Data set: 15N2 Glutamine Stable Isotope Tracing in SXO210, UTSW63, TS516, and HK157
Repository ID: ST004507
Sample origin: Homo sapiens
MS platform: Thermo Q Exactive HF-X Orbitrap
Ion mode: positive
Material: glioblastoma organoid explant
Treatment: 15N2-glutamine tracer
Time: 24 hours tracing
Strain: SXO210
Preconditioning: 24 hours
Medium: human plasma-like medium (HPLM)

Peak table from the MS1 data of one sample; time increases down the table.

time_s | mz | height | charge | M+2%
531 | 452.934 | 3.8e4 | - | -
531 | 129.102 | 3.6e4 | - | -
531 | 223.081 | 3.3e4 | - | -
531 | 518.899 | 2.9e4 | - | -
532 | 124.087 | 4.5e5 | - | -
532 | 122.088 | 4.1e4 | - | -
532 | 112.039 | 4.0e4 | - | -
532 | 204.989 | 3.7e4 | - | -
532 | 103.956 | 3.3e4 | - | -
532 | 90.076 | 3.3e4 | - | -
532 | 168.028 | 3.1e4 | - | -
532 | 83.047 | 3.0e4 | - | -
533 | 122.056 | 9.5e4 | - | -
533 | 277.138 | 9.0e4 | - | -
533 | 420.317 | 4.9e4 | - | -
533 | 196.117 | 4.1e4 | - | -
533 | 266.151 | 3.2e4 | - | -
535 | 122.079 | 1.3e5 | - | -
535 | 232.979 | 1.1e5 | - | -
535 | 252.023 | 7.1e4 | - | -
535 | 108.044 | 3.9e4 | - | -
535 | 209.012 | 3.8e4 | - | -
535 | 228.969 | 3.4e4 | - | -
535 | 313.113 | 3.4e4 | - | -
535 | 228.089 | 3.3e4 | - | -
536 | 212.001 | 6.7e4 | - | -
536 | 436.960 | 6.6e4 | - | -
536 | 142.026 | 4.4e4 | - | -
536 | 120.102 | 4.3e4 | - | -
536 | 178.986 | 4.1e4 | - | -
536 | 236.072 | 3.9e4 | - | -
536 | 169.097 | 3.3e4 | - | -
537 | 126.102 | 5.3e5 | - | -
537 | 124.087 | 4.5e5 | - | -
537 | 128.070 | 1.4e5 | - | -
537 | 367.989 | 8.6e4 | - | -
537 | 218.124 | 8.1e4 | - | -
537 | 302.018 | 6.9e4 | - | -
537 | 169.133 | 6.4e4 | - | -
537 | 365.206 | 5.7e4 | - | -
537 | 182.031 | 5.6e4 | - | -
537 | 288.945 | 4.4e4 | - | -
537 | 297.158 | 4.0e4 | - | -
538 | 346.008 | 5.1e5 | 1 | -
538 | 206.066 | 4.4e4 | - | -
538 | 383.964 | 4.1e4 | - | -
538 | 389.971 | 4.0e4 | - | -
538 | 405.945 | 3.7e4 | - | -
538 | 152.070 | 3.5e4 | - | -
538 | 224.062 | 3.4e4 | - | -
539 | 122.057 | 7.2e4 | - | -
539 | 207.124 | 6.1e4 | - | -
539 | 354.284 | 5.2e4 | - | -
539 | 388.126 | 4.3e4 | - | -
539 | 344.226 | 4.2e4 | - | -
539 | 214.983 | 3.6e4 | - | -
539 | 94.045 | 3.2e4 | - | -
539 | 262.981 | 3.1e4 | - | -
539 | 136.112 | 3.0e4 | - | -
540 | 212.090 | 1.1e5 | - | -
540 | 317.055 | 3.8e4 | - | -
542 | 188.128 | 3.4e4 | - | -
542 | 163.132 | 3.2e4 | - | -
542 | 182.189 | 3.1e4 | - | -
543 | 107.060 | 3.6e4 | - | -
543 | 121.028 | 3.4e4 | - | -
543 | 380.987 | 3.3e4 | - | -
544 | 225.277 | 8.8e4 | - | -
545 | 171.112 | 7.4e5 | - | -
545 | 168.028 | 1.1e5 | - | -
545 | 118.084 | 5.6e4 | - | -
545 | 204.097 | 3.5e4 | - | -
545 | 245.112 | 3.5e4 | - | -
545 | 142.049 | 3.3e4 | - | -
545 | 139.988 | 3.1e4 | - | -
546 | 355.010 | 6.2e5 | 1 | 41
546 | 212.043 | 4.3e4 | - | -
546 | 266.172 | 4.3e4 | - | -
546 | 398.974 | 3.5e4 | - | -
547 | 359.006 | 2.5e5 | - | -
547 | 122.079 | 1.2e5 | - | -
547 | 376.991 | 1.2e5 | - | -
547 | 96.922 | 6.1e4 | - | -
547 | 378.988 | 5.7e4 | - | -
547 | 98.071 | 4.6e4 | - | -
547 | 222.083 | 4.1e4 | - | -
547 | 392.966 | 3.9e4 | - | -
547 | 122.096 | 3.3e4 | - | -
549 | 212.100 | 1.4e5 | - | -
549 | 213.093 | 4.2e4 | - | -
549 | 560.003 | 3.6e4 | - | -
549 | 325.051 | 3.5e4 | - | -
550 | 285.068 | 7.6e4 | - | -
550 | 112.050 | 5.2e4 | - | -
550 | 331.053 | 3.9e4 | - | -
550 | 215.094 | 3.6e4 | - | -
550 | 370.120 | 3.5e4 | - | -
551 | 315.078 | 7.2e5 | 1 | -
551 | 250.050 | 6.9e5 | - | -
551 | 387.969 | 3.8e5 | 1 | -
551 | 393.977 | 2.7e5 | - | -
551 | 212.097 | 2.3e5 | - | -
551 | 351.011 | 1.9e5 | - | -
551 | 721.003 | 9.4e4 | - | -
551 | 263.086 | 9.0e4 | - | -
551 | 431.933 | 8.9e4 | - | -
551 | 699.021 | 8.4e4 | - | -
551 | 262.110 | 7.2e4 | - | -
551 | 212.039 | 6.6e4 | - | -
551 | 386.972 | 5.6e4 | - | -
551 | 425.925 | 5.2e4 | - | -
551 | 597.960 | 4.3e4 | - | -
551 | 427.991 | 4.3e4 | - | -
551 | 212.077 | 4.1e4 | - | -
551 | 581.985 | 4.0e4 | - | -
551 | 126.066 | 3.7e4 | - | -
551 | 583.084 | 2.9e4 | - | -
552 | 349.016 | 7.5e5 | - | -
552 | 409.951 | 2.2e5 | 1 | -
552 | 212.100 | 1.4e5 | - | -
552 | 370.998 | 1.2e5 | - | -
552 | 415.959 | 7.7e4 | - | -
552 | 333.168 | 7.6e4 | - | -
552 | 742.984 | 5.3e4 | - | -
552 | 123.079 | 4.2e4 | - | -
552 | 239.138 | 4.1e4 | - | -
552 | 386.152 | 4.0e4 | - | -
552 | 392.980 | 3.7e4 | - | -
552 | 296.101 | 3.6e4 | - | -
552 | 100.039 | 3.6e4 | - | -
552 | 736.978 | 3.5e4 | - | -
553 | 212.037 | 8.4e4 | - | -
553 | 306.024 | 5.2e4 | - | -
553 | 158.012 | 3.9e4 | - | -
553 | 136.096 | 3.2e4 | - | -
554 | 124.087 | 4.6e5 | - | -
554 | 99.055 | 2.3e5 | - | -
554 | 212.102 | 1.4e5 | - | -
554 | 231.022 | 7.4e4 | - | -
554 | 214.098 | 6.9e4 | - | -
554 | 167.081 | 4.5e4 | - | -
554 | 251.054 | 4.4e4 | - | -
554 | 162.112 | 4.2e4 | - | -
554 | 138.055 | 4.1e4 | - | -
554 | 387.149 | 3.3e4 | - | -
554 | 189.073 | 3.3e4 | - | -
554 | 212.111 | 3.3e4 | - | -
555 | 83.060 | 9.8e4 | - | -
555 | 240.180 | 4.6e4 | - | -
555 | 249.123 | 3.9e4 | - | -
555 | 372.992 | 3.4e4 | - | -
555 | 240.093 | 3.3e4 | - | -
555 | 459.349 | 2.9e4 | - | -
557 | 270.147 | 4.0e4 | - | -
557 | 166.086 | 3.3e4 | - | -
557 | 200.127 | 3.3e4 | - | -
558 | 95.085 | 9.4e4 | - | -
558 | 404.174 | 5.1e4 | - | -
558 | 313.174 | 4.1e4 | - | -
558 | 262.980 | 3.3e4 | - | -
558 | 503.376 | 3.2e4 | - | -
559 | 160.096 | 4.7e4 | - | -
559 | 107.060 | 3.6e4 | - | -
559 | 125.090 | 3.6e4 | - | -
559 | 139.987 | 3.4e4 | - | -
559 | 311.994 | 3.1e4 | - | -
560 | 304.898 | 5.9e4 | - | -
560 | 403.181 | 3.9e4 | - | -
560 | 246.207 | 3.7e4 | - | -
560 | 122.096 | 3.2e4 | - | -
560 | 87.092 | 3.2e4 | - | -
561 | 142.086 | 3.2e4 | - | -
562 | 114.091 | 7.2e5 | - | -
562 | 144.927 | 3.3e5 | - | -
562 | 118.065 | 5.0e4 | - | -
562 | 206.991 | 3.5e4 | - | -
562 | 168.113 | 3.0e4 | - | -
564 | 121.028 | 3.5e4 | - | -
565 | 260.905 | 3.6e4 | - | -
565 | 190.071 | 3.6e4 | - | -
565 | 283.174 | 3.4e4 | - | -
565 | 326.997 | 3.0e4 | - | -
566 | 104.107 | 1.6e5 | - | -
566 | 349.006 | 1.3e5 | - | -
566 | 172.133 | 5.8e4 | - | -
566 | 182.190 | 4.4e4 | - | -
566 | 400.242 | 3.1e4 | - | -
567 | 300.468 | 3.6e4 | - | -
568 | 124.087 | 5.0e5 | - | -
568 | 144.927 | 3.2e5 | - | -
568 | 305.016 | 5.1e4 | - | -
569 | 126.102 | 6.0e5 | - | -
569 | 154.044 | 4.5e4 | - | -
569 | 129.102 | 4.2e4 | - | -
569 | 86.071 | 3.7e4 | - | -
569 | 236.148 | 3.3e4 | - | -
569 | 100.039 | 3.1e4 | - | -
569 | 83.046 | 3.1e4 | - | -
571 | 297.081 | 7.3e4 | - | -
571 | 178.035 | 4.3e4 | - | -
